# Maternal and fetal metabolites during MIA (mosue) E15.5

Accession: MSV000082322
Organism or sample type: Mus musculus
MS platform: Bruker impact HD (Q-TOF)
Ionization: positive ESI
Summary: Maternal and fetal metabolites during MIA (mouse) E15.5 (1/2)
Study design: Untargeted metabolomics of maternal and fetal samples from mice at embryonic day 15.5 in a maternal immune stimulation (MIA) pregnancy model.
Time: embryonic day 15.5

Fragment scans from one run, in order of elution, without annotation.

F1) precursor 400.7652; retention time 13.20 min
121.102 : 7.9
168.005 : 4.4
184.072 : 100.0
185.077 : 6.6
212.065 : 6.7
218.007 : 5.1
219.043 : 4.4
221.081 : 5.6
232.067 : 5.1
236.055 : 4.8
249.059 : 4.4
264.268 : 5.5
266.079 : 4.8
271.989 : 5.2
294.157 : 6.9
303.991 : 5.6
320.180 : 4.8
354.207 : 4.6
370.246 : 5.2
371.247 : 26.2
371.744 : 8.2
372.246 : 22.0
372.753 : 5.4
373.254 : 7.4
378.762 : 7.9
379.240 : 6.6
380.252 : 26.5
380.747 : 9.5
381.746 : 15.5
382.003 : 5.4
382.249 : 5.9
389.218 : 7.7
389.254 : 76.8
389.763 : 24.3
390.251 : 39.4
390.749 : 21.8

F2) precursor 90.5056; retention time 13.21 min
78.998 : 42.4
87.005 : 6.9
88.003 : 100.0

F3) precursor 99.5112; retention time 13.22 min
74.935 : 9.8
76.931 : 6.0
78.998 : 28.7
83.999 : 19.5
84.995 : 10.8
87.003 : 6.2
88.003 : 74.0
89.001 : 21.1
89.949 : 7.6
93.949 : 9.5
97.009 : 100.0
98.004 : 20.9

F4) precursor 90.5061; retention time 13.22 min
78.998 : 30.2
83.997 : 5.4
88.004 : 100.0
89.002 : 12.9

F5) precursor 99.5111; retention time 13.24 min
74.937 : 7.2
78.998 : 19.6
83.997 : 14.1
88.003 : 100.0
89.001 : 6.5
91.003 : 2.7
92.945 : 8.7
94.015 : 3.1
96.007 : 3.7
97.009 : 92.4
98.006 : 18.7

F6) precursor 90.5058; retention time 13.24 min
78.998 : 22.6
79.997 : 2.8
83.995 : 3.8
87.004 : 3.1
87.974 : 2.3
88.003 : 100.0
89.001 : 7.2

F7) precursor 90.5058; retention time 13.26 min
74.936 : 2.5
78.998 : 19.3
79.996 : 5.0
83.996 : 8.8
84.996 : 2.5
87.000 : 4.2
88.004 : 100.0
89.003 : 4.8

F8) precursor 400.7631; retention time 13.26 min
86.096 : 8.4
124.998 : 8.8
135.117 : 3.4
158.010 : 3.0
166.064 : 3.7
180.005 : 3.9
184.072 : 100.0
215.953 : 4.7
231.088 : 3.5
272.990 : 3.4
294.158 : 9.1
295.158 : 5.0
300.157 : 6.4
301.163 : 5.2
369.750 : 4.2
371.246 : 31.8
371.747 : 12.2
372.245 : 18.1
372.745 : 3.6
378.751 : 15.8
379.257 : 9.4
380.211 : 3.2
380.252 : 44.3
380.751 : 13.8
381.253 : 14.0
381.753 : 9.1
382.249 : 5.4
382.746 : 4.5
387.750 : 8.7
388.268 : 3.4
389.256 : 83.5
389.758 : 33.1
390.257 : 38.0
390.756 : 12.0
391.251 : 8.3
398.250 : 3.6

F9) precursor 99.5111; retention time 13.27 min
74.915 : 2.6
74.938 : 2.4
76.931 : 2.3
78.999 : 22.4
79.995 : 6.0
81.065 : 3.1
83.996 : 12.2
84.994 : 2.8
88.003 : 50.8
89.001 : 25.8
93.001 : 2.6
96.009 : 2.6
96.884 : 2.5
97.009 : 100.0
98.006 : 22.0

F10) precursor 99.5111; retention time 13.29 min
74.937 : 4.8
78.998 : 42.7
82.993 : 2.6
83.995 : 5.2
87.002 : 4.1
87.934 : 3.2
88.003 : 100.0
88.999 : 16.8
93.004 : 7.4
93.999 : 3.0
96.007 : 2.2
97.008 : 93.7
98.005 : 33.7

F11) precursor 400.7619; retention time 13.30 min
125.001 : 5.8
157.015 : 4.6
183.021 : 5.2
184.072 : 69.8
185.077 : 5.6
233.964 : 4.9
252.116 : 4.0
258.007 : 4.3
264.267 : 5.4
270.010 : 4.5
293.152 : 9.6
294.150 : 6.7
321.189 : 4.9
332.288 : 4.5
337.206 : 4.2
338.207 : 3.9
339.221 : 6.3
370.244 : 10.1
371.246 : 25.7
371.747 : 9.6
372.242 : 17.0
373.253 : 6.5
378.751 : 14.1
379.249 : 21.6
379.754 : 10.3
380.251 : 39.6
380.750 : 15.2
381.252 : 15.8
387.755 : 5.4
388.249 : 8.5
388.759 : 4.1
389.257 : 100.0
389.759 : 50.4
390.255 : 34.4
390.753 : 17.4
391.251 : 6.5

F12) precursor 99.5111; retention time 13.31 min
77.999 : 9.5
78.999 : 16.6
79.016 : 3.2
83.996 : 3.4
87.002 : 18.5
87.982 : 2.8
88.003 : 74.3
89.003 : 13.2
91.006 : 2.7
93.002 : 6.5
95.000 : 2.7
96.007 : 14.7
97.008 : 100.0
97.974 : 3.3
98.008 : 14.9

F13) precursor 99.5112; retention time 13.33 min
74.937 : 2.5
77.998 : 16.3
79.000 : 17.6
83.993 : 3.5
87.003 : 48.9
88.003 : 57.1
89.001 : 14.4
92.944 : 3.4
96.007 : 8.8
97.009 : 100.0
98.004 : 22.7

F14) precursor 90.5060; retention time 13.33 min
77.998 : 22.0
78.998 : 21.4
79.018 : 4.4
79.996 : 3.3
82.996 : 3.1
83.998 : 3.9
87.003 : 100.0
88.003 : 83.3
89.003 : 5.0

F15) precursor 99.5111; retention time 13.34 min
77.998 : 18.3
78.998 : 24.0
82.080 : 3.4
82.993 : 8.5
83.996 : 3.6
87.004 : 53.4
88.003 : 72.9
89.002 : 21.3
90.007 : 3.1
92.950 : 6.6
92.999 : 3.8
96.009 : 37.0
96.968 : 3.6
97.008 : 100.0
97.029 : 10.1
98.003 : 13.8

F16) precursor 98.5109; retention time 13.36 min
77.996 : 28.9
78.999 : 3.7
81.958 : 3.5
82.997 : 7.4
86.003 : 3.8
86.024 : 3.4
86.970 : 3.5
87.003 : 100.0
88.003 : 47.6
88.026 : 5.0
88.099 : 5.3
89.002 : 8.0
90.003 : 5.3
96.007 : 52.6
96.982 : 4.1
97.008 : 54.9

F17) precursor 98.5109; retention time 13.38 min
77.000 : 3.4
77.997 : 17.7
78.996 : 3.8
83.997 : 13.8
86.004 : 3.7
86.950 : 2.7
87.003 : 100.0
88.004 : 32.6
89.000 : 3.8
89.961 : 2.0
90.058 : 2.0
90.948 : 9.1
96.007 : 33.6
97.008 : 26.5

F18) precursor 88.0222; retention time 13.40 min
86.006 : 100.0

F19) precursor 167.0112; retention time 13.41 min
84.959 : 66.6
102.968 : 5.7
124.085 : 3.6
125.984 : 100.0
126.109 : 3.6
126.988 : 2.5
127.983 : 3.2
142.968 : 5.0
143.995 : 52.8
144.978 : 2.1
145.000 : 3.4
147.058 : 2.1
152.927 : 2.9
162.008 : 11.4
163.013 : 2.0

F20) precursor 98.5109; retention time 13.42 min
77.020 : 4.1
78.000 : 13.4
78.999 : 5.2
82.996 : 4.0
86.005 : 8.2
86.024 : 3.3
87.003 : 100.0
88.003 : 12.1
88.951 : 3.8
89.004 : 4.2
89.938 : 5.6
90.949 : 3.2
96.008 : 66.0
97.008 : 30.7

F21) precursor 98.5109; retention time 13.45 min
77.998 : 28.5
78.998 : 9.0
79.998 : 2.6
82.997 : 16.3
86.007 : 2.8
87.003 : 100.0
88.004 : 23.9
89.001 : 2.8
89.939 : 2.4
90.003 : 6.3
90.947 : 4.4
95.011 : 8.3
96.008 : 42.0
97.009 : 8.1

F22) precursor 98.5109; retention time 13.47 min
77.997 : 34.6
78.996 : 6.8
82.994 : 7.8
86.004 : 10.3
87.003 : 100.0
87.988 : 2.2
89.000 : 2.9
89.940 : 2.5
89.962 : 3.6
90.007 : 4.0
95.009 : 4.8
96.008 : 63.8
97.010 : 19.5

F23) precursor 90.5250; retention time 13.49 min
77.998 : 23.7
79.017 : 3.6
82.995 : 2.8
87.003 : 100.0
88.003 : 9.0
88.023 : 5.5

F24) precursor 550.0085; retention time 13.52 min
115.958 : 29.5
133.969 : 13.0
151.980 : 4.8
184.946 : 3.4
204.956 : 2.7
227.925 : 2.9
229.916 : 4.6
245.931 : 4.7
247.933 : 3.0
250.913 : 3.4
275.311 : 3.2
277.932 : 3.7
299.938 : 4.3
321.331 : 3.3
339.942 : 3.3
384.205 : 3.1
415.897 : 2.8
432.932 : 4.2
448.676 : 3.2
454.937 : 3.7
470.964 : 3.3
491.016 : 2.9
492.354 : 3.0
500.300 : 3.4
500.450 : 2.7
516.988 : 3.0
525.996 : 10.2
526.492 : 3.1
526.942 : 4.7
526.990 : 100.0
527.491 : 22.9
527.993 : 10.4
528.496 : 6.3
537.514 : 3.1
538.504 : 12.3
539.505 : 3.5

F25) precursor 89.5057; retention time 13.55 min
77.998 : 26.9
82.995 : 5.1
86.005 : 7.8
87.003 : 100.0
88.004 : 2.1

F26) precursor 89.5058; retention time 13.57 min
77.998 : 24.2
82.995 : 3.6
86.005 : 6.3
87.003 : 100.0

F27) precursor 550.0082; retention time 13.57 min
113.961 : 3.0
115.958 : 10.9
133.967 : 5.1
166.940 : 2.9
299.927 : 2.1
321.927 : 3.6
453.945 : 3.4
502.725 : 2.2
517.983 : 3.5
525.998 : 3.7
526.991 : 100.0
527.494 : 14.9
527.995 : 9.8
528.491 : 2.7
529.003 : 3.3
531.498 : 2.4
537.000 : 3.6
537.504 : 2.3
537.997 : 3.5
538.498 : 13.8
539.486 : 2.6

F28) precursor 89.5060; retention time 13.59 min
77.998 : 24.5
82.995 : 3.5
86.005 : 7.1
87.003 : 100.0

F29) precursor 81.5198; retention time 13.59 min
76.516 : 11.0
77.510 : 2.1
79.017 : 100.0

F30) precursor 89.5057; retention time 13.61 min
77.998 : 22.4
82.995 : 3.7
86.005 : 8.8
87.003 : 100.0

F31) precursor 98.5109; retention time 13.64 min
77.003 : 2.4
77.997 : 20.7
82.995 : 4.0
86.005 : 5.8
87.003 : 100.0
88.003 : 3.5
95.010 : 6.8
95.987 : 2.3
96.008 : 27.1
97.006 : 6.5

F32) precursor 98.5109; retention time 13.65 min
76.999 : 2.1
77.998 : 23.8
81.996 : 2.8
82.996 : 4.0
86.007 : 2.7
87.003 : 100.0
88.005 : 4.2
90.946 : 4.4
96.008 : 42.3
97.007 : 4.6

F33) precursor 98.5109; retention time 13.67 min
76.999 : 3.4
77.998 : 28.1
82.994 : 2.5
86.005 : 6.6
87.003 : 100.0
88.003 : 6.6
90.945 : 4.0
95.013 : 4.2
96.009 : 46.1
97.011 : 6.3

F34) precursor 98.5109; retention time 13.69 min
77.997 : 23.8
82.995 : 4.2
86.007 : 4.3
87.003 : 100.0
88.003 : 2.6
90.948 : 2.9
95.012 : 2.1
96.008 : 53.7

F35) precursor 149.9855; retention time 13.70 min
87.027 : 9.6
90.902 : 8.5
90.948 : 4.8
95.942 : 9.3
99.926 : 7.4
99.946 : 10.0
100.943 : 9.6
108.958 : 24.8
110.933 : 7.8
111.980 : 9.3
113.965 : 6.3
117.932 : 9.6
122.966 : 10.0
126.972 : 17.8
131.931 : 11.5
131.974 : 6.3
132.003 : 9.3
139.958 : 11.5
140.947 : 100.0
144.002 : 10.4
144.980 : 7.0

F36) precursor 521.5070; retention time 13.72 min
150.935 : 10.9
226.781 : 13.6
285.929 : 10.9
286.806 : 12.2
290.932 : 13.6
293.194 : 14.5
338.779 : 14.5
375.773 : 11.3
386.812 : 11.8
389.211 : 10.9
395.482 : 12.7
410.018 : 13.6
417.819 : 14.5
425.859 : 11.3
446.027 : 10.9
447.804 : 14.9
449.705 : 13.6
453.788 : 11.3
460.740 : 13.6
460.818 : 15.8
479.308 : 15.4
480.263 : 11.3
482.273 : 13.1
482.497 : 16.3
483.801 : 15.4
491.472 : 11.8
492.352 : 14.9
495.832 : 11.8
498.492 : 86.4
498.759 : 12.2
498.993 : 12.2
499.217 : 14.5
500.288 : 17.7
507.436 : 12.7
507.496 : 100.0
508.000 : 24.9

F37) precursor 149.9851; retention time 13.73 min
85.038 : 13.7
90.901 : 7.1
102.948 : 12.1
104.054 : 11.2
108.960 : 19.2
110.007 : 9.6
110.946 : 7.1
112.959 : 8.3
117.951 : 15.0
119.957 : 7.1
120.093 : 11.7
122.071 : 7.5
124.959 : 14.6
126.966 : 10.0
128.952 : 10.8
131.927 : 9.2
131.950 : 12.1
132.117 : 4.6
132.960 : 10.8
134.969 : 8.3
136.968 : 10.0
139.996 : 11.2
140.949 : 100.0
141.008 : 13.3
141.958 : 8.8
144.979 : 20.4
146.908 : 10.4

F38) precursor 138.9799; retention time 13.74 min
84.955 : 4.3
87.003 : 5.4
88.953 : 6.8
90.948 : 9.3
95.971 : 9.1
97.965 : 3.9
98.974 : 30.1
99.947 : 100.0
100.944 : 10.7
107.024 : 5.8
108.948 : 5.4
113.024 : 5.4
116.945 : 5.4
116.972 : 8.0
119.957 : 4.9
120.043 : 3.9
125.961 : 4.9
126.039 : 7.0
126.970 : 30.3
127.000 : 4.9
128.027 : 6.2
128.908 : 2.3
128.946 : 5.4
129.961 : 8.0
130.946 : 3.9
133.960 : 6.6
134.991 : 4.5
136.955 : 2.7
138.980 : 7.2

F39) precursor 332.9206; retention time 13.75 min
111.988 : 14.4
128.948 : 13.0
156.101 : 13.0
161.889 : 12.0
174.981 : 12.5
186.877 : 22.2
188.878 : 14.8
190.868 : 34.7
198.853 : 13.0
204.886 : 25.5
244.855 : 13.9
245.887 : 33.8
250.843 : 16.2
254.893 : 13.0
258.838 : 13.4
263.896 : 32.4
264.902 : 13.9
266.872 : 24.5
272.900 : 12.5
281.908 : 49.1
286.873 : 25.9
288.316 : 13.0
289.951 : 13.0
291.890 : 21.8
300.853 : 13.0
305.936 : 16.7
306.956 : 12.5
307.903 : 28.7
308.902 : 22.7
309.899 : 100.0
310.862 : 16.2
310.911 : 15.7
315.750 : 13.9
315.914 : 13.9
318.939 : 19.9
320.887 : 15.7

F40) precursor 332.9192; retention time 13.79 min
86.094 : 9.4
118.965 : 10.5
140.995 : 10.1
177.872 : 14.3
180.887 : 9.8
186.876 : 15.7
190.873 : 16.7
196.834 : 13.9
204.887 : 27.2
214.882 : 14.6
217.910 : 11.5
218.861 : 15.0
220.911 : 12.9
222.845 : 13.2
231.883 : 30.3
234.921 : 9.8
234.981 : 18.5
236.877 : 11.8
237.854 : 11.8
237.882 : 17.4
240.908 : 18.8
246.922 : 14.6
262.872 : 10.1
262.904 : 9.4
267.903 : 20.9
268.864 : 12.2
269.932 : 12.5
270.871 : 11.8
280.901 : 13.2
281.910 : 43.2
293.907 : 12.2
307.918 : 17.1
308.897 : 40.4
309.900 : 100.0
310.910 : 21.9
311.905 : 11.2
